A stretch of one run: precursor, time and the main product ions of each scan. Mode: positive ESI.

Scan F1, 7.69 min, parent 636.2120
major, >25%:
413.123
moderate, 5-25%:
171.068; 207.067; 355.092; 414.127
minor, <5%:
149.023

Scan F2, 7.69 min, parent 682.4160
major, >25%:
149.023; 228.164; 312.156; 351.212; 396.991; 493.525; 520.346; 547.292; 629.306; 665.391

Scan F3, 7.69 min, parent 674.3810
major, >25%:
133.085; 133.093; 155.146; 185.079; 259.155; 287.117; 313.161; 314.178; 371.227; 674.374

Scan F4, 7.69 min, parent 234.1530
major, >25%:
91.053; 105.034; 124.082; 130.073; 144.095; 192.098; 202.092; 207.113; 217.120; 220.121

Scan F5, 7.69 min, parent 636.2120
major, >25%:
207.066; 413.125
moderate, 5-25%:
171.068; 355.081; 414.129
minor, <5%:
149.021; 171.075; 594.737

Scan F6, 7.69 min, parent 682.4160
major, >25%:
207.067; 229.054; 240.127; 251.167; 267.107; 276.158; 313.183; 351.146; 588.108; 682.414

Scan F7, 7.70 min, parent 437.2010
major, >25%:
157.088; 337.140
moderate, 5-25%:
146.985; 158.087; 163.088; 199.120; 237.054; 271.138; 396.180; 419.203

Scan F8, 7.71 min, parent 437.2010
major, >25%:
140.121; 157.084; 194.110; 219.038; 221.054; 329.145; 337.139; 356.173; 391.109; 397.156

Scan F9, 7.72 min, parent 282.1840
major, >25%:
197.097; 210.125; 213.086; 227.113; 240.111; 253.159; 266.194; 267.136; 267.201
moderate, 5-25%:
250.145

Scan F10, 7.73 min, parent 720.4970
major, >25%:
117.091; 175.133
moderate, 5-25%:
229.049; 233.175; 233.185; 329.130; 350.188; 407.310; 704.405; 711.927

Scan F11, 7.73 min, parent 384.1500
major, >25%:
210.151; 256.102; 256.115; 323.162; 337.184; 338.176; 338.192; 339.184
moderate, 5-25%:
129.052; 189.090

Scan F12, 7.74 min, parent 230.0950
major, >25%:
129.068; 142.074; 154.072; 155.076; 155.085
moderate, 5-25%:
141.068; 170.104; 180.094; 203.097; 216.105

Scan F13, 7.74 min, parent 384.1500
major, >25%:
216.111; 256.103; 323.165; 337.185; 338.182; 338.200
moderate, 5-25%:
129.051; 239.087; 323.154; 339.184

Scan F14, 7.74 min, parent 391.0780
major, >25%:
351.157
moderate, 5-25%:
251.128; 253.059; 255.090; 313.067
minor, <5%:
191.106; 245.053; 268.050; 328.097; 333.143

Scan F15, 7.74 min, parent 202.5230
major, >25%:
92.010; 131.094; 135.129; 142.075; 142.087; 157.102; 162.047; 163.055; 169.113; 186.071

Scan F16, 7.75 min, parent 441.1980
major, >25%:
261.165; 309.225; 317.285; 355.155; 355.222; 355.240; 399.268; 400.179; 400.208; 424.282

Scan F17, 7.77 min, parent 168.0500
major, >25%:
127.054
moderate, 5-25%:
115.056; 128.059; 139.055; 140.061; 141.073; 153.070; 154.080
minor, <5%:
126.048; 166.068

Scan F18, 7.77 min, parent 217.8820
major, >25%:
119.088; 133.101; 202.090; 203.094; 203.144
moderate, 5-25%:
161.095; 187.063; 188.067; 188.077; 202.080

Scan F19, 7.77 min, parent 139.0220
major, >25%:
89.040; 99.008; 113.039
moderate, 5-25%:
63.022; 87.021; 87.032; 98.014; 99.018; 114.042; 115.055

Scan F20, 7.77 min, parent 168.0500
major, >25%:
127.055
moderate, 5-25%:
126.047; 128.056; 139.055; 140.064; 141.071; 153.064; 153.072; 154.075

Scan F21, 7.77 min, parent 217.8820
major, >25%:
121.101; 187.065; 188.070; 202.089; 203.095; 203.144
moderate, 5-25%:
119.087; 133.102; 161.134; 203.084

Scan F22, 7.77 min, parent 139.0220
major, >25%:
89.040; 89.044; 113.036; 113.041
moderate, 5-25%:
60.000; 62.016; 87.025; 98.017; 99.014; 115.053

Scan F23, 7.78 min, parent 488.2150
major, >25%:
332.153; 332.655
moderate, 5-25%:
282.108; 283.115; 333.160

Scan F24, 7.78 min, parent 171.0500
major, >25%:
115.055; 128.062; 129.069
moderate, 5-25%:
127.054; 141.071; 143.100; 152.061; 157.073
minor, <5%:
103.056; 131.061

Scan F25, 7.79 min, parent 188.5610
major, >25%:
128.061; 129.075; 130.071
moderate, 5-25%:
77.040; 115.061; 127.052; 127.059; 131.088; 134.106; 159.077

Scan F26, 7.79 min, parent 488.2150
major, >25%:
332.152; 332.651; 332.663
moderate, 5-25%:
283.114; 333.160
minor, <5%:
53.043; 162.054; 191.064; 225.116; 347.152

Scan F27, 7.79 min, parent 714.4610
major, >25%:
172.094; 335.159; 444.947; 449.262; 452.406; 482.725; 599.919; 611.275; 649.933; 701.062

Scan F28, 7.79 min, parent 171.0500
major, >25%:
128.062
moderate, 5-25%:
115.058; 116.060; 127.055; 129.066; 141.067; 141.074; 142.078; 143.083; 157.062

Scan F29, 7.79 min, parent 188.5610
major, >25%:
115.053; 127.053; 128.060; 128.065; 129.073; 163.057
moderate, 5-25%:
91.054; 105.076; 126.054; 141.072

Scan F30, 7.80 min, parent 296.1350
major, >25%:
211.100
moderate, 5-25%:
210.091; 212.101
minor, <5%:
251.144

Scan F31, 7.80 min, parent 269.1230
major, >25%:
131.086; 155.086; 175.076; 181.107; 185.119; 189.093; 241.162; 251.142
moderate, 5-25%:
171.080; 236.117

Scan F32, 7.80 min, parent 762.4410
major, >25%:
185.078; 313.168; 459.265; 579.429; 745.409
moderate, 5-25%:
177.108; 183.028; 260.166; 314.177; 746.427

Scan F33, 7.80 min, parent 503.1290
major, >25%:
403.098
moderate, 5-25%:
207.073; 229.044; 229.061; 307.109; 307.119; 403.118; 404.104; 404.114; 474.740

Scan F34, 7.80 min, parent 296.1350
major, >25%:
210.093; 211.100
moderate, 5-25%:
212.107; 227.106; 233.132; 251.148
minor, <5%:
209.094

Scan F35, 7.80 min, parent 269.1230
major, >25%:
131.091; 158.093; 171.084; 185.118; 189.088; 199.136; 213.156; 227.156; 241.160; 251.144

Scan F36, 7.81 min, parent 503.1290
major, >25%:
207.067; 403.098
moderate, 5-25%:
229.048; 230.051; 307.116; 307.130; 308.129; 363.131; 404.096; 404.110

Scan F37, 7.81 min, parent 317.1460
major, >25%:
189.054; 189.085; 189.094; 205.088; 251.139; 251.151; 257.192; 269.157; 281.158; 299.204

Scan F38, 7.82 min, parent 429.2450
major, >25%:
100.114; 129.056; 206.970; 207.067; 265.109; 307.084; 307.097; 347.190; 388.152; 412.187

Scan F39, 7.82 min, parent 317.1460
major, >25%:
171.116; 175.085; 189.092; 243.103; 251.151; 263.148; 281.158; 299.166; 299.197; 299.212

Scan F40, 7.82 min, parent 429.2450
major, >25%:
85.048; 100.112; 307.090; 347.210
moderate, 5-25%:
206.963; 207.066; 265.112; 266.223; 347.185; 347.196

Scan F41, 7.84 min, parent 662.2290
major, >25%:
207.068; 215.091; 265.109
moderate, 5-25%:
149.034; 157.051; 207.057; 207.080; 266.112; 421.151; 483.073

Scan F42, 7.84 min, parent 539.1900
major, >25%:
143.111; 228.126; 277.156; 281.105; 367.137; 368.341; 423.341; 498.312; 524.223; 539.190

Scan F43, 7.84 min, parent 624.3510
major, >25%:
211.117; 295.132; 312.168; 333.218; 353.167; 481.319; 567.267; 567.292; 607.252; 607.321

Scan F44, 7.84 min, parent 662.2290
major, >25%:
215.093; 265.106
moderate, 5-25%:
149.023; 207.064; 207.074; 215.107; 216.098; 266.119; 351.164; 422.162

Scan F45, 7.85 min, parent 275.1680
major, >25%:
105.036; 129.069; 132.095; 155.085; 155.096; 159.040; 159.049; 203.084; 230.084; 230.098

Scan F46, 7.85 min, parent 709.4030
major, >25%:
128.086; 139.081; 329.145; 365.117; 533.341; 625.253; 649.331; 679.331; 688.779; 709.394

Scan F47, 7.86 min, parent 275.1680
major, >25%:
155.085; 159.046; 203.082; 203.091; 230.091; 230.101; 275.166
moderate, 5-25%:
77.049; 105.030; 157.106

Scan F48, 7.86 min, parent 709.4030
major, >25%:
89.064; 350.148; 399.198; 400.204; 537.805; 623.344; 631.873; 656.289; 673.359; 683.881

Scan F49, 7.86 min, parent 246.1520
major, >25%:
122.024; 124.090; 165.051
moderate, 5-25%:
93.074; 105.031; 117.065; 164.109; 174.129; 200.115; 223.111

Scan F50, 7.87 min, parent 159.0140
major, >25%:
77.038; 91.055; 102.049; 103.053; 105.033; 115.054; 116.060; 129.071
moderate, 5-25%:
104.060; 128.060

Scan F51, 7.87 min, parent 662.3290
major, >25%:
332.162; 353.171
moderate, 5-25%:
215.096; 265.110; 333.161; 333.175; 354.176
minor, <5%:
216.098; 354.188

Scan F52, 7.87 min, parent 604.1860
major, >25%:
207.065; 413.124; 414.125
moderate, 5-25%:
149.029; 215.090; 215.101; 332.163; 355.085; 421.160
minor, <5%:
157.049

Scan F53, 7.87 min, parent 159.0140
major, >25%:
77.041; 91.055; 103.054; 105.034; 115.056; 116.063; 130.078
moderate, 5-25%:
129.069; 129.075; 131.050

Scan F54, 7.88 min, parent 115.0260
major, >25%:
75.013; 89.035; 89.043
moderate, 5-25%:
62.018; 63.021; 63.025; 63.030; 73.008; 74.019; 90.042

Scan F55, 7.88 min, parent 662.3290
major, >25%:
332.161; 353.171; 353.186
moderate, 5-25%:
215.085; 215.097; 333.162; 354.180
minor, <5%:
149.029; 333.178; 662.338

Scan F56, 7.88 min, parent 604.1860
major, >25%:
207.065; 413.124
moderate, 5-25%:
149.025; 207.078; 208.067; 215.092; 332.164; 355.082; 414.123; 414.140

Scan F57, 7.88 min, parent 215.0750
major, >25%:
128.065; 200.084; 215.076
moderate, 5-25%:
128.058; 141.073; 153.071; 154.076; 155.087; 185.058; 189.073

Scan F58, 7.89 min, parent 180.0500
major, >25%:
152.063; 153.071
moderate, 5-25%:
127.055; 140.052; 151.053; 154.061; 165.070; 166.063; 166.076; 178.064

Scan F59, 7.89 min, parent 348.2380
major, >25%:
333.245
moderate, 5-25%:
265.182; 334.252
minor, <5%:
265.196

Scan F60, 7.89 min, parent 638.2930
major, >25%:
329.138; 330.143; 332.164
moderate, 5-25%:
294.196; 315.183; 330.201; 333.180; 489.718; 592.427; 638.293

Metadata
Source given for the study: cover crops
Preparation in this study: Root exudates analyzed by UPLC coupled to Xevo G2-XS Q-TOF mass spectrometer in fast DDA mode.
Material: root exudate
Dataset: CoverCrop RootExudates LCMS/MS DDA
